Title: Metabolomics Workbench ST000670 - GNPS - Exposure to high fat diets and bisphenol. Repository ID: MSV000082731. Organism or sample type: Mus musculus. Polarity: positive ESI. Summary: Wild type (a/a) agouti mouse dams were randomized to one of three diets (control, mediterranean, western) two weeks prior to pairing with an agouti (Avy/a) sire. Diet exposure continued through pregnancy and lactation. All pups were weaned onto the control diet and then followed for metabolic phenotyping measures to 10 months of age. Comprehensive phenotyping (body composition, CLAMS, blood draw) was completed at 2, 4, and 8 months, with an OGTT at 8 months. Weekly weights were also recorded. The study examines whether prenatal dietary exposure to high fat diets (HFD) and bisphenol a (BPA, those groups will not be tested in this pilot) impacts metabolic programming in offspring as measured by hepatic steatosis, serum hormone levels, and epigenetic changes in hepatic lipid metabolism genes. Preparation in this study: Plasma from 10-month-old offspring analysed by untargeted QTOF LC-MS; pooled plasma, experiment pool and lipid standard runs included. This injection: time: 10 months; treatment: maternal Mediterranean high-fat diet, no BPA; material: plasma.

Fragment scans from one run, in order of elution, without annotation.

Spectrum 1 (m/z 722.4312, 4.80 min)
mz,intensity
102.129,25
509.187,3
565.249,2
621.313,46
624.322,3
644.298,39
645.300,4
722.432,100

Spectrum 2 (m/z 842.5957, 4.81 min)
mz,intensity
184.073,15
433.157,2
509.186,8
565.248,5
621.312,68
644.298,11
702.474,3
722.430,90
742.503,3
824.582,6
842.594,100

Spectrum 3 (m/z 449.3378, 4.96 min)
mz,intensity
59.062,100
137.061,2
179.106,2
189.129,3
301.157,2
366.213,3
385.346,4
391.288,17
399.366,3
413.261,23
417.375,7
419.327,7
427.362,8
436.344,14
445.241,5
445.268,3
445.289,3
445.370,36
449.339,52

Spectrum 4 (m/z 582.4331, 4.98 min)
mz,intensity
88.112,2
129.055,5
129.069,2
413.329,23
431.340,21
458.428,15
478.389,21
478.426,10
517.352,100
547.419,5
547.493,4
565.412,21
582.429,10

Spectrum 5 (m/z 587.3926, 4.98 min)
mz,intensity
123.116,2
184.075,2
250.179,14
413.322,14
413.341,12
431.334,23
458.414,14
478.384,18
517.338,12
517.356,41
547.409,4
547.514,4
565.392,4
565.414,10
582.365,8
582.430,7
582.459,16
582.489,7
582.522,4
587.393,100

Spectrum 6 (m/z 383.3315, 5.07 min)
mz,intensity
284.295,13
354.374,100
383.330,99

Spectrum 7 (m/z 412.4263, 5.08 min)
mz,intensity
59.062,56
87.044,6
117.092,8
121.027,4
149.023,38
167.031,3
173.049,6
177.004,6
177.044,9
195.015,26
195.054,25
203.126,3
205.084,6
219.057,47
219.081,5
233.075,6
237.064,8
237.102,5
261.105,7
279.094,100
279.165,5
354.377,4
394.368,7
395.265,15
395.281,4
395.406,2
412.424,28

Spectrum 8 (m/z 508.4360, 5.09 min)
mz,intensity
88.111,2
125.063,3
137.055,1
167.069,4
177.087,4
179.069,3
399.368,3
403.362,2
413.266,13
417.368,3
427.362,4
428.361,2
445.365,33
463.376,59
463.426,4
491.289,1
508.436,100

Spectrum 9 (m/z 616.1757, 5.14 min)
mz,intensity
59.053,1
175.133,1
184.073,5
219.140,1
339.119,1
363.176,2
391.277,1
428.389,2
429.367,2
445.368,2
446.371,4
461.399,2
464.389,1
475.297,1
492.330,1
492.403,2
498.151,2
506.379,1
507.491,1
522.727,1
524.368,28
524.432,2
557.166,12
571.332,2
614.184,1
616.177,100

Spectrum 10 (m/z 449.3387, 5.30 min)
mz,intensity
59.063,100
59.086,2
211.144,3
247.238,2
252.187,2
352.357,45
383.331,65
449.338,28

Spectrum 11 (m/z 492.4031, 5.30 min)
mz,intensity
101.108,3
102.128,81
149.021,5
307.110,5
352.357,50
363.171,42
383.328,100
419.242,15
449.262,4
449.343,66
449.403,9
475.299,40
492.405,31

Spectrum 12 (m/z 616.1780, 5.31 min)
mz,intensity
327.205,8
383.327,6
449.335,10
492.413,10
510.833,3
512.342,15
512.367,2
512.405,6
512.421,5
512.465,63
512.505,1
557.163,11
557.186,2
616.177,100

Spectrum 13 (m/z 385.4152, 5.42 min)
mz,intensity
331.335,10
340.357,32
349.349,19
366.374,100
368.380,6
385.415,3

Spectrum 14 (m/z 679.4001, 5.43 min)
mz,intensity
59.062,13
119.086,4
340.358,16
385.295,4
519.369,5
533.346,2
621.349,4
643.329,3
653.442,100
670.468,31
679.398,90

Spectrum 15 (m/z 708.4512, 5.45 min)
mz,intensity
88.113,9
184.074,42
621.347,6
701.561,100
708.449,42

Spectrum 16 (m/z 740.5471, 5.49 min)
mz,intensity
88.113,9
184.072,5
313.273,6
350.343,4
469.364,21
557.510,4
615.187,4
616.177,4
617.189,4
675.424,100
675.500,2
675.543,11
723.505,2
740.547,99

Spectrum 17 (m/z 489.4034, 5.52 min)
mz,intensity
59.065,10
125.058,4
141.051,3
149.024,6
153.053,10
155.068,3
163.150,4
167.067,4
167.080,3
169.086,5
175.147,3
183.061,3
233.226,4
265.183,3
307.226,3
307.301,20
352.349,3
352.357,7
353.339,6
359.334,3
363.323,10
377.335,7
391.285,34
391.335,3
391.356,11
401.348,21
415.361,9
415.385,5
419.351,100
433.369,85
436.341,26
437.368,24
461.361,34
461.385,5
479.377,84
489.399,48

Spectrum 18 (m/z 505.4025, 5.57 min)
mz,intensity
59.062,100
264.268,21
283.180,4
429.374,18
446.438,3
464.446,28
464.473,7
469.370,12
470.365,3
478.397,3
478.420,5
505.399,43

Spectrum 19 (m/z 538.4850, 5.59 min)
mz,intensity
88.112,90
151.073,7
165.090,11
233.156,5
409.327,4
451.378,100

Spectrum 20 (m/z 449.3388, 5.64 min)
mz,intensity
59.062,100
83.097,2
85.104,3
141.162,2
149.024,33
150.020,3
165.089,8
167.037,3
203.130,6
289.178,9
307.194,5
373.304,3
387.360,4
405.363,3
427.378,14
429.353,3
429.371,6
430.380,3
447.286,3
447.342,35
447.386,29

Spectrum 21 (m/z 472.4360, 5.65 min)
mz,intensity
143.041,2
147.115,2
151.072,4
151.092,2
165.087,6
165.098,3
177.092,4
179.104,9
187.116,3
205.124,3
215.149,4
233.161,3
237.146,4
251.162,9
265.180,7
291.212,3
293.212,12
307.230,10
321.242,14
335.258,11
355.302,3
373.315,3
391.316,6
391.331,4
392.290,5
409.328,40
437.386,8
447.340,9
449.344,6
449.356,18
449.384,16
451.219,4
451.378,100
451.408,13
455.406,11
472.441,52

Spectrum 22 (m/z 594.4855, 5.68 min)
mz,intensity
327.081,12
383.142,28
439.203,78
495.265,50
551.328,100
568.357,8
594.485,47

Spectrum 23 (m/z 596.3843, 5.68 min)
mz,intensity
327.080,9
383.144,19
439.205,55
495.266,37
549.572,2
551.328,100
568.351,9
594.483,55
596.383,58

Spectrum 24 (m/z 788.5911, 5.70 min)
mz,intensity
184.073,11
547.472,4
569.456,12
573.525,3
689.559,9
693.449,15
730.539,28
752.521,100

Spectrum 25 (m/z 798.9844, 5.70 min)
mz,intensity
184.073,31
391.286,5
547.482,4
569.454,13
689.566,10
693.443,13
729.514,2
730.540,72
730.593,3
752.524,100
786.142,3
788.528,3
788.606,62
788.669,3

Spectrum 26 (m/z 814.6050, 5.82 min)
mz,intensity
184.073,15
219.174,5
756.556,100
780.553,2
801.554,7
814.607,20

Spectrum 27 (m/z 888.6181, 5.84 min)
mz,intensity
184.073,10
627.535,6
628.540,40
669.487,3
793.480,2
830.571,100
852.551,13
888.620,21

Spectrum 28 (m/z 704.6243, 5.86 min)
mz,intensity
125.000,4
184.074,100
185.077,33
686.570,7
702.325,4

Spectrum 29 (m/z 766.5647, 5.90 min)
mz,intensity
125.000,6
184.073,100
502.495,2
577.518,29
666.478,2
703.575,16
704.579,3
725.555,8
726.560,5

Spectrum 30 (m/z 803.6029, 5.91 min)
mz,intensity
184.073,45
219.174,2
220.179,2
603.537,2
620.474,3
744.470,4
778.535,3
782.576,3
783.570,2
792.555,56
803.606,100
